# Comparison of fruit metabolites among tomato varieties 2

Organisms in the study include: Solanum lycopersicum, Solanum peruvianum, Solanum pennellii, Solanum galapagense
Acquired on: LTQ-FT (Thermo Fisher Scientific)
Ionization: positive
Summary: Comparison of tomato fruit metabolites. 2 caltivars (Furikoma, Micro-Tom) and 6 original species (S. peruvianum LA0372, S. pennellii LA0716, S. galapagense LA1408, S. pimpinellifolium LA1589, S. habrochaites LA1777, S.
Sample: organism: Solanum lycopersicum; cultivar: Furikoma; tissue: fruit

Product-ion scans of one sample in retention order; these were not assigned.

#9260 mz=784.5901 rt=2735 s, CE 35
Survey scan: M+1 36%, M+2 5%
|M/Z|RA|
|---:|---:|
|478.4446|38.3|
|502.0303|33.6|
|502.6838|55.8|
|504.3578|57.7|
|520.4319|23.9|
|522.3702|100.0|
|601.5768|18.4|
|661.4700|46.0|
|718.0417|15.6|
|767.3246|24.1|

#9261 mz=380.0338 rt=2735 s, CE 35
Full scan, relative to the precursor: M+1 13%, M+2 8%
|M/Z|RA|
|---:|---:|
|311.9299|100.0|

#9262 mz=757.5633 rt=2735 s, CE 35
|M/Z|RA|
|---:|---:|
|478.5060|45.2|
|496.3246|100.0|
|497.5001|18.4|
|501.4907|18.0|
|502.2307|17.9|
|518.4714|24.0|
|573.1308|26.3|
|574.0607|29.9|
|599.1659|22.3|
|606.9672|52.0|

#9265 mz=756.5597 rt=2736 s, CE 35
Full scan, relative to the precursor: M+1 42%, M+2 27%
|M/Z|RA|
|---:|---:|
|476.3346|9.6|
|478.3278|35.4|
|496.2217|89.0|
|500.4553|100.0|
|599.4418|37.6|
|601.6711|10.3|
|606.3304|29.1|
|613.9041|17.9|
|626.4425|16.0|
|737.2955|14.2|

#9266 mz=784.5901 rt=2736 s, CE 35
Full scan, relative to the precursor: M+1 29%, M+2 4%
|M/Z|RA|
|---:|---:|
|318.9765|15.7|
|485.0035|22.5|
|500.3575|24.3|
|502.4487|100.0|
|504.4107|58.0|
|520.4001|25.2|
|524.3827|17.2|
|601.2656|21.1|
|643.3477|39.8|
|656.1194|25.8|

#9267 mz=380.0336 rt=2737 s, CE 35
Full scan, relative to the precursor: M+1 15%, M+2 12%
|M/Z|RA|
|---:|---:|
|311.9266|100.0|

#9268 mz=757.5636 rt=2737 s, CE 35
|M/Z|RA|
|---:|---:|
|478.3723|12.4|
|496.3121|100.0|
|497.1934|36.2|
|500.4710|81.5|
|501.3168|18.0|
|574.2726|10.7|
|599.2498|10.0|
|616.6456|20.2|
|659.4332|16.3|
|716.6268|20.0|

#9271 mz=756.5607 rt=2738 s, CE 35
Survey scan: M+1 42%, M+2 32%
|M/Z|RA|
|---:|---:|
|364.3996|14.0|
|422.4495|7.2|
|478.5671|34.5|
|496.3311|27.5|
|500.4269|100.0|
|606.7679|6.2|
|627.7810|9.7|
|712.7543|10.9|
|735.2231|10.6|
|737.4543|18.1|

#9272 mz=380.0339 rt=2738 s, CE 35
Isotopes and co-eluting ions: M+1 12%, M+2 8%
|M/Z|RA|
|---:|---:|
|311.9636|100.0|

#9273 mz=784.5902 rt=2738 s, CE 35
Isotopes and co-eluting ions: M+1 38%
|M/Z|RA|
|---:|---:|
|318.1560|33.4|
|500.3944|25.2|
|502.7396|79.2|
|504.4156|100.0|
|520.2820|70.0|
|522.4446|62.1|
|601.4592|39.7|
|612.8843|24.6|
|656.5043|33.9|
|764.5999|28.4|

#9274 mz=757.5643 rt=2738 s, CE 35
|M/Z|RA|
|---:|---:|
|455.5574|28.6|
|477.2534|8.8|
|478.3596|14.7|
|496.4781|67.8|
|500.5170|100.0|
|501.3128|21.9|
|573.6185|12.1|
|629.1121|7.0|
|711.5145|7.9|
|735.3450|6.5|

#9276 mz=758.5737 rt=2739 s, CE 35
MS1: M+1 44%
|M/Z|RA|
|---:|---:|
|237.0498|9.6|
|419.1033|17.2|
|443.2849|7.8|
|469.4558|45.8|
|478.3096|49.9|
|479.0341|9.8|
|496.3197|44.0|
|501.1019|32.5|
|502.4998|100.0|
|575.3506|7.5|

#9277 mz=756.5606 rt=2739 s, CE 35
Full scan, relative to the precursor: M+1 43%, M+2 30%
|M/Z|RA|
|---:|---:|
|263.1855|13.5|
|473.8907|23.8|
|478.2455|56.3|
|496.3034|62.0|
|497.0435|17.2|
|500.4617|100.0|
|518.1896|27.8|
|573.3589|20.6|
|605.4097|11.9|
|668.2206|10.3|

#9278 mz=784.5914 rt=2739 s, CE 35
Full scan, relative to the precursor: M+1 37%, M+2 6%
|M/Z|RA|
|---:|---:|
|478.4427|27.9|
|502.3002|100.0|
|504.4663|82.0|
|520.3090|30.5|
|522.0873|43.9|
|553.7242|50.8|
|601.3444|39.1|
|643.3216|36.3|
|697.6328|27.9|
|768.8978|26.2|

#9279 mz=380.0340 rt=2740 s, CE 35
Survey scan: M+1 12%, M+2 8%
|M/Z|RA|
|---:|---:|
|311.8939|100.0|

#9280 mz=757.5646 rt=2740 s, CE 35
|M/Z|RA|
|---:|---:|
|478.2475|100.0|
|496.2582|28.0|
|500.5146|56.8|
|501.3010|14.9|
|518.2781|15.9|
|628.3732|8.8|
|708.9736|14.0|
|712.3534|16.1|
|714.7072|16.3|
|734.1876|25.1|

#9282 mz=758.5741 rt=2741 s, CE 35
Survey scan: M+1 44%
|M/Z|RA|
|---:|---:|
|469.6672|11.8|
|478.3977|44.5|
|496.3884|57.4|
|497.3924|20.3|
|501.0696|21.9|
|502.3226|100.0|
|502.9834|11.3|
|519.6654|10.3|
|586.4873|21.9|

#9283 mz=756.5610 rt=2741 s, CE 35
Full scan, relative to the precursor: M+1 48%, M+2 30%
|M/Z|RA|
|---:|---:|
|324.2411|6.0|
|337.2752|14.2|
|478.3080|47.8|
|492.3071|12.7|
|496.3170|75.9|
|500.3693|100.0|
|575.6982|16.7|
|603.4412|9.7|
|607.0600|33.9|
|672.6724|9.1|

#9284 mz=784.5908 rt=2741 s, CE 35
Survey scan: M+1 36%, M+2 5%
|M/Z|RA|
|---:|---:|
|478.2955|18.0|
|500.2255|16.4|
|502.1181|100.0|
|504.3500|49.6|
|522.2211|22.3|
|524.5865|20.2|
|529.5539|23.1|
|603.9752|18.4|
|656.4363|36.4|
|766.5137|16.9|

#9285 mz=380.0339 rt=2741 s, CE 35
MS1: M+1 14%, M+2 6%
|M/Z|RA|
|---:|---:|
|311.9530|100.0|

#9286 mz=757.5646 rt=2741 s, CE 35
|M/Z|RA|
|---:|---:|
|419.3676|18.7|
|478.1718|12.5|
|479.4344|22.3|
|496.4288|100.0|
|497.3702|63.1|
|500.2494|58.1|
|501.3205|66.7|
|573.5467|11.3|
|575.6923|17.4|
|735.5032|15.3|

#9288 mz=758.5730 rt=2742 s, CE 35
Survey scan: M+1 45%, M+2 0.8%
|M/Z|RA|
|---:|---:|
|469.7692|49.2|
|478.3977|100.0|
|494.2339|21.2|
|496.2308|95.4|
|497.5660|30.8|
|500.3853|12.4|
|502.0812|67.9|
|575.5001|51.4|
|600.2007|12.4|
|659.6403|21.7|

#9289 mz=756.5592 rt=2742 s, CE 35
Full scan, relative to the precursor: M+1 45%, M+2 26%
|M/Z|RA|
|---:|---:|
|441.5231|22.5|
|478.3663|67.3|
|496.4396|100.0|
|500.4634|80.7|
|502.4063|66.1|
|627.8782|15.8|
|703.0565|25.1|
|711.5960|15.5|
|738.6834|25.7|
|740.6769|21.7|

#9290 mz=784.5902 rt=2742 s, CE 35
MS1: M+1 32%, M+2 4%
|M/Z|RA|
|---:|---:|
|502.4789|26.7|
|504.4844|100.0|
|520.4296|48.2|
|522.4843|48.2|
|524.6791|27.0|
|553.2527|43.0|
|573.2947|32.4|
|601.2750|41.4|
|643.5251|31.3|
|753.4112|30.8|

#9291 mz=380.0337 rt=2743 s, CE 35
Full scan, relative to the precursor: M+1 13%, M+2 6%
|M/Z|RA|
|---:|---:|
|311.9545|100.0|

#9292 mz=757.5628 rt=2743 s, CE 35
|M/Z|RA|
|---:|---:|
|478.4836|51.1|
|479.3026|30.0|
|496.5538|100.0|
|497.3395|46.4|
|500.9124|65.3|
|518.3978|38.3|
|573.1964|35.2|
|606.7627|14.9|
|659.5169|20.2|
|711.6929|46.6|

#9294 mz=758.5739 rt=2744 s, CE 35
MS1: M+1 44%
|M/Z|RA|
|---:|---:|
|319.3967|33.3|
|444.3506|27.0|
|470.0333|14.7|
|478.3266|65.6|
|496.0253|76.3|
|496.7954|17.0|
|502.1777|100.0|
|519.7095|21.9|
|520.3237|11.7|
|726.3913|12.6|

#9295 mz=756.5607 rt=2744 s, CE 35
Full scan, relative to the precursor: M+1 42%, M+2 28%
|M/Z|RA|
|---:|---:|
|253.2116|29.5|
|305.2381|26.7|
|478.2798|43.2|
|496.3845|76.4|
|497.2361|10.7|
|500.4504|100.0|
|573.5604|15.6|
|575.5443|24.4|
|697.1677|12.8|
|727.1994|15.2|

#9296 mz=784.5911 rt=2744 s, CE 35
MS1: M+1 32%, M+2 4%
|M/Z|RA|
|---:|---:|
|333.0803|27.5|
|500.4686|88.7|
|502.4754|83.3|
|504.4954|66.2|
|520.2096|100.0|
|522.3149|80.8|
|559.4857|65.6|
|601.5576|24.3|
|624.3546|25.1|
|671.5675|27.2|

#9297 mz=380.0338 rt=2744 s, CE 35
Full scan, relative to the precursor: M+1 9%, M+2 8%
|M/Z|RA|
|---:|---:|
|311.9142|100.0|

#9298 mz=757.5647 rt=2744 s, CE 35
|M/Z|RA|
|---:|---:|
|478.5073|52.1|
|496.4102|90.2|
|500.5558|100.0|
|501.2399|46.8|
|507.0452|25.4|
|518.3361|32.7|
|557.3509|36.7|
|573.3405|31.9|
|616.9357|33.2|
|659.6096|38.6|

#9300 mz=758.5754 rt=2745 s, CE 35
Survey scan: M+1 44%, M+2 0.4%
|M/Z|RA|
|---:|---:|
|419.4110|22.9|
|469.7969|32.5|
|478.4033|100.0|
|496.2928|83.4|
|501.3743|16.9|
|502.3392|77.1|
|575.3339|19.5|
|600.3718|18.9|
|709.0866|23.1|
|740.5341|15.3|

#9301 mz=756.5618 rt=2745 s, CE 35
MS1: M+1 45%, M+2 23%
|M/Z|RA|
|---:|---:|
|283.3044|39.9|
|317.3402|33.8|
|478.3733|83.8|
|496.2809|100.0|
|500.2166|98.6|
|502.5222|48.2|
|520.0986|37.8|
|614.8353|40.8|
|631.3312|36.6|
|712.4494|28.5|

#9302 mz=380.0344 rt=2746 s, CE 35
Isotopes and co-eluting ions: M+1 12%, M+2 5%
|M/Z|RA|
|---:|---:|
|311.9228|100.0|

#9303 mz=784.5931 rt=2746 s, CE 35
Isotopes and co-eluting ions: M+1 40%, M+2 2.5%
|M/Z|RA|
|---:|---:|
|478.3766|72.7|
|484.1948|15.1|
|502.4724|100.0|
|504.2622|39.9|
|520.4760|35.4|
|522.2188|59.9|
|553.3919|55.9|
|601.5245|42.5|
|643.0621|32.2|
|671.4150|15.7|

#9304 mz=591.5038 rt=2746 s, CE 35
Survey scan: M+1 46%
|M/Z|RA|
|---:|---:|
|243.3041|7.7|
|261.2416|40.0|
|279.2492|2.2|
|299.3142|2.4|
|313.3217|69.2|
|317.3423|20.4|
|335.2763|67.2|
|499.5006|2.0|
|573.4175|100.0|
|574.1829|2.9|

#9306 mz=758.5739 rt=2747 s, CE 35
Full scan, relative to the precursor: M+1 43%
|M/Z|RA|
|---:|---:|
|319.2504|11.5|
|478.4126|31.0|
|479.7554|6.3|
|496.2089|53.8|
|500.6781|9.5|
|502.3710|100.0|
|573.2914|4.3|
|575.3865|20.9|
|618.7196|5.1|

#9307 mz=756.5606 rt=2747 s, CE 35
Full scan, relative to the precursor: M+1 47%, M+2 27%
|M/Z|RA|
|---:|---:|
|380.8973|13.4|
|469.4636|4.3|
|476.4184|18.8|
|478.5005|29.1|
|496.4806|36.8|
|497.4739|9.9|
|500.4202|100.0|
|518.2400|6.7|
|520.2181|8.6|
|601.1862|3.4|

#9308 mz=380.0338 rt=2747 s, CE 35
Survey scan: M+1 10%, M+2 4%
|M/Z|RA|
|---:|---:|
|311.9525|100.0|

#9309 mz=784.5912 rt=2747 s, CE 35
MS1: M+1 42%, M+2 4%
|M/Z|RA|
|---:|---:|
|472.1880|34.0|
|500.3298|100.0|
|502.5189|72.1|
|521.3653|81.5|
|583.3482|34.1|
|625.5969|37.9|
|643.3962|94.6|
|686.4465|32.8|
|738.1306|66.4|
|741.4163|97.1|

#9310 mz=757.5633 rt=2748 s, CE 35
|M/Z|RA|
|---:|---:|
|478.3307|82.3|
|479.2844|34.3|
|496.4237|76.7|
|497.4833|86.5|
|500.1184|50.4|
|501.3535|100.0|
|572.7203|19.8|
|575.5472|17.8|
|606.8384|48.4|
|644.5460|24.9|

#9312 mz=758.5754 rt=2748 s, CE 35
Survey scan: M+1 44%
|M/Z|RA|
|---:|---:|
|469.4289|100.0|
|478.2436|48.3|
|479.2147|29.1|
|496.4528|66.2|
|501.4370|28.5|
|502.2591|90.3|
|575.4929|7.6|
|586.3189|11.9|
|715.5114|24.3|

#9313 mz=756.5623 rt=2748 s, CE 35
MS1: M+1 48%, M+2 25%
|M/Z|RA|
|---:|---:|
|317.2165|18.6|
|478.2420|84.9|
|496.4573|61.2|
|500.3502|100.0|
|520.2499|15.0|
|573.2410|18.2|
|599.4835|30.8|
|644.4421|16.5|
|696.8007|24.8|
|710.9828|22.6|

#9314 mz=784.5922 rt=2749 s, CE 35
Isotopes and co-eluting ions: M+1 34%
|M/Z|RA|
|---:|---:|
|477.3138|74.5|
|500.3797|100.0|
|502.2294|91.0|
|502.8588|34.7|
|504.2972|59.0|
|520.4552|58.3|
|522.1919|25.4|
|601.5195|30.6|
|622.1987|23.5|
|643.3938|68.1|

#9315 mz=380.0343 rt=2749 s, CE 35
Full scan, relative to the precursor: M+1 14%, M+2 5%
|M/Z|RA|
|---:|---:|
|311.9636|100.0|

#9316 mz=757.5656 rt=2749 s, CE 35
|M/Z|RA|
|---:|---:|
|333.1045|47.9|
|478.3224|47.9|
|479.2087|55.6|
|496.2230|65.6|
|497.3988|100.0|
|500.5223|42.7|
|501.3105|25.6|
|503.4304|36.9|
|594.8962|42.8|
|712.2522|46.8|

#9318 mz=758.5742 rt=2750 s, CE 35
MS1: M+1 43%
|M/Z|RA|
|---:|---:|
|319.0943|7.3|
|348.1449|39.2|
|478.3461|100.0|
|479.5219|14.5|
|496.4065|67.2|
|502.4325|87.4|
|572.9006|5.2|
|617.5633|10.5|

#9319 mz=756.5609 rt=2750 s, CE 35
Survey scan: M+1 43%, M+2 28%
|M/Z|RA|
|---:|---:|
|456.4039|7.6|
|478.3578|76.2|
|479.3646|20.9|
|496.2266|100.0|
|500.3337|49.0|
|518.5856|14.2|
|573.1557|8.8|
|599.2825|8.5|
|615.5148|6.6|
|683.5784|9.9|

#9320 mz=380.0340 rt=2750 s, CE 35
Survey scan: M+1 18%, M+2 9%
|M/Z|RA|
|---:|---:|
|311.9308|100.0|

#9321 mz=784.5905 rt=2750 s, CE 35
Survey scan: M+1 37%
|M/Z|RA|
|---:|---:|
|343.1024|16.7|
|477.3998|25.5|
|502.3811|100.0|
|504.4179|69.9|
|520.3777|36.4|
|522.4562|53.1|
|544.2557|26.7|
|601.6061|14.4|
|656.2390|18.2|
|749.4002|12.4|

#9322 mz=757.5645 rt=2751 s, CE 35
|M/Z|RA|
|---:|---:|
|313.3535|13.7|
|422.1885|14.7|
|478.3342|100.0|
|496.3437|98.0|
|499.9492|32.2|
|500.5630|49.5|
|501.6566|18.1|
|575.1533|25.8|
|576.7421|19.4|
|599.3628|20.4|

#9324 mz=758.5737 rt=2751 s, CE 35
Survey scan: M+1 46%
|M/Z|RA|
|---:|---:|
|337.3824|7.6|
|399.3184|6.6|
|478.4003|35.1|
|496.2373|45.4|
|502.3864|100.0|
|520.3711|16.5|
|573.3931|28.8|
|583.5578|9.6|
|601.4075|9.1|
|609.1824|15.6|

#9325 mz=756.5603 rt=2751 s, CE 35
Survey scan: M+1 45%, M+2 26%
|M/Z|RA|
|---:|---:|
|478.1821|57.4|
|478.9911|37.5|
|496.4965|100.0|
|500.4177|60.4|
|573.1033|7.7|
|594.9579|16.4|
|599.3565|17.1|
|600.5453|8.3|
|707.5494|8.9|
|712.2789|11.2|

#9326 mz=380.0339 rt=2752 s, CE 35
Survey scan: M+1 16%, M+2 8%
|M/Z|RA|
|---:|---:|
|311.9402|100.0|

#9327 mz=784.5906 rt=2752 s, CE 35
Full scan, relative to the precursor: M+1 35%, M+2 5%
|M/Z|RA|
|---:|---:|
|406.0709|20.6|
|478.5077|28.9|
|502.3433|66.2|
|504.2313|100.0|
|506.2654|19.1|
|520.4660|69.7|
|522.2758|57.7|
|643.7282|48.3|
|738.5042|20.5|
|741.7582|19.6|

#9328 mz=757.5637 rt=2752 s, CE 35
|M/Z|RA|
|---:|---:|
|455.2052|36.4|
|478.2811|62.0|
|479.4722|40.2|
|497.3619|49.9|
|500.3159|100.0|
|501.4526|95.3|
|629.1486|62.0|
|712.0510|34.3|
|718.3704|48.5|
|735.4072|43.4|

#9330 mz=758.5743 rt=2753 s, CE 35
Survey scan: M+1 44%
|M/Z|RA|
|---:|---:|
|478.3192|83.4|
|496.4227|100.0|
|498.2736|13.2|
|502.4683|62.2|
|575.2926|12.4|
|603.6795|43.8|

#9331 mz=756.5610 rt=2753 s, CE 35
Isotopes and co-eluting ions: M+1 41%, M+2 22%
|M/Z|RA|
|---:|---:|
|317.3389|24.1|
|478.4334|72.0|
|496.4476|100.0|
|500.4266|90.6|
|518.2487|29.3|
|573.4620|13.5|
|600.4578|16.5|
|601.3307|15.6|
|615.8044|10.8|
|644.3807|11.1|

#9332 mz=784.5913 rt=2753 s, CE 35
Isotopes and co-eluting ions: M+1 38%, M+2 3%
|M/Z|RA|
|---:|---:|
|473.3873|29.8|
|500.2712|73.2|
|502.4231|100.0|
|504.5494|78.6|
|522.2666|60.6|
|527.5248|30.8|
|553.2493|69.0|
|560.0800|50.5|
|601.2435|34.3|
|643.7434|42.7|

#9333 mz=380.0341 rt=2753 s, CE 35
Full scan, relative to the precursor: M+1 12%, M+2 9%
|M/Z|RA|
|---:|---:|
|311.9178|100.0|
